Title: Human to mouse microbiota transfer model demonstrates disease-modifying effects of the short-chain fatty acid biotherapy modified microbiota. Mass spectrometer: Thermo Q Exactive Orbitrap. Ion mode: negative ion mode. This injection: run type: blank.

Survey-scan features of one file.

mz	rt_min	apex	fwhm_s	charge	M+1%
185.0816	7.62	2.0e5	7	-	-
611.4031	7.62	2.0e5	5	-	-
487.3050	7.64	5.0e6	9	1	27
761.4778	7.64	8.9e5	8	1	37
699.4774	7.64	7.4e5	8	-	-
713.4718	7.64	5.9e5	8	-	-
233.1028	7.64	4.0e5	4	-	-
157.0867	7.64	3.2e5	8	-	-
170.0821	7.64	2.8e5	4	-	-
101.0606	7.65	1.1e6	5	-	-
298.1895	7.65	9.7e5	5	-	-
535.2877	7.65	7.2e5	13	-	-
109.0405	7.65	6.0e5	9	-	-
226.1082	7.65	5.3e5	5	-	-
105.0013	7.65	4.7e5	5	-	-
242.1868	7.65	3.6e5	7	-	-
531.2545	7.65	2.7e5	16	-	-
597.3873	7.65	2.4e5	5	-	-
121.0293	7.67	2.7e7	5	1	8
150.9890	7.67	3.0e6	5	-	-
133.0868	7.67	1.4e6	5	-	-
105.0555	7.67	8.1e5	4	-	-
186.1133	7.67	7.1e5	5	-	-
129.0555	7.67	6.3e5	6	-	-
117.0555	7.67	5.0e5	5	-	-
96.9695	7.67	3.2e5	12	-	-
147.0671	7.67	3.1e5	5	-	-
537.2872	7.67	3.0e5	10	-	-
533.2520	7.67	2.2e5	5	-	-
143.0710	7.67	2.1e5	4	-	-
244.9054	7.67	2.0e5	79	-	-
87.0450	7.69	2.4e5	5	-	-
350.8695	7.76	2.9e5	127	-	-
94.9804	7.79	1.9e6	12	-	-
96.9695	7.79	2.1e5	5	-	-
137.0354	7.81	2.4e5	17	-	-
310.8773	7.86	3.1e5	127	-	-
94.9804	7.92	1.9e6	9	-	-
371.2181	7.96	2.7e5	52	-	-
279.2326	7.98	8.8e5	318	-	-
115.0398	8.01	4.6e5	31	-	-
615.3911	8.10	7.4e5	23	-	-
697.3706	8.10	4.2e5	24	-	-
676.3919	8.13	7.8e5	23	-	-
106.0408	8.13	4.2e5	4	-	-
613.3882	8.15	6.6e6	24	1	39
698.3729	8.15	2.2e5	20	-	-
616.3911	8.15	2.2e5	19	-	-
166.0540	8.18	2.0e6	332	-	-
675.3885	8.18	1.9e6	23	-	-
677.3926	8.18	2.6e5	25	1	32
635.3697	8.21	3.5e5	23	1	39
106.0409	8.32	3.5e5	4	-	-
94.9804	8.43	2.1e6	69	-	-
456.8337	8.43	2.0e5	44	-	-
160.9492	8.44	2.1e5	219	-	-
169.0980	8.46	3.2e5	160	-	-
397.8591	8.47	2.1e5	28	-	-
416.8411	8.55	3.4e5	145	-	-
106.0409	8.61	4.0e5	4	-	-
260.0935	8.81	2.3e5	15	-	-
366.0574	8.84	3.0e5	14	-	-
472.0214	8.84	2.0e5	13	-	-
220.1009	8.87	1.4e7	17	1	11
304.0834	8.87	4.3e5	14	1	16
432.0289	8.90	2.2e5	17	-	-
106.0408	8.94	5.6e5	4	-	-
116.9593	9.06	2.3e5	198	-	-
185.1054	9.20	3.7e5	35	-	-
371.2181	9.21	1.5e6	58	-	-
372.2215	9.35	3.0e5	38	1	25
94.9804	9.45	1.9e6	33	-	-
355.8723	9.45	2.3e5	46	-	-
280.2361	9.46	2.0e5	178	-	-
89.0242	9.68	2.1e6	8	-	-
89.0242	9.86	3.6e6	12	-	-
258.0809	9.86	2.1e5	16	-	-
174.0986	9.91	2.6e6	16	-	-
214.0913	9.91	1.8e5	14	-	-
408.8542	9.96	2.3e5	28	-	-
241.2170	10.00	2.7e5	263	-	-
89.0243	10.08	2.2e6	8	-	-
375.8685	10.13	1.8e5	9	-	-
503.8233	10.17	2.2e5	12	-	-
116.9284	10.23	9.5e5	4	-	-
172.9577	10.23	3.9e5	4	-	-
128.0351	10.23	3.2e5	35	-	-
105.9357	10.23	3.2e5	4	-	-
134.0489	10.30	1.0e6	33	-	-
364.8728	10.34	3.8e5	85	-	-
91.0399	10.47	3.9e5	15	-	-
137.1043	10.51	4.5e6	17	-	-
221.0869	10.51	2.3e5	12	-	-
100.9884	10.64	1.8e5	7	-	-
94.9804	10.68	2.0e6	72	-	-
132.8677	10.82	8.5e5	4	-	-
134.8652	10.82	8.1e5	4	-	-
172.9577	10.82	3.7e5	5	-	-
105.9358	10.82	3.2e5	4	-	-
136.8626	10.82	2.7e5	5	-	-
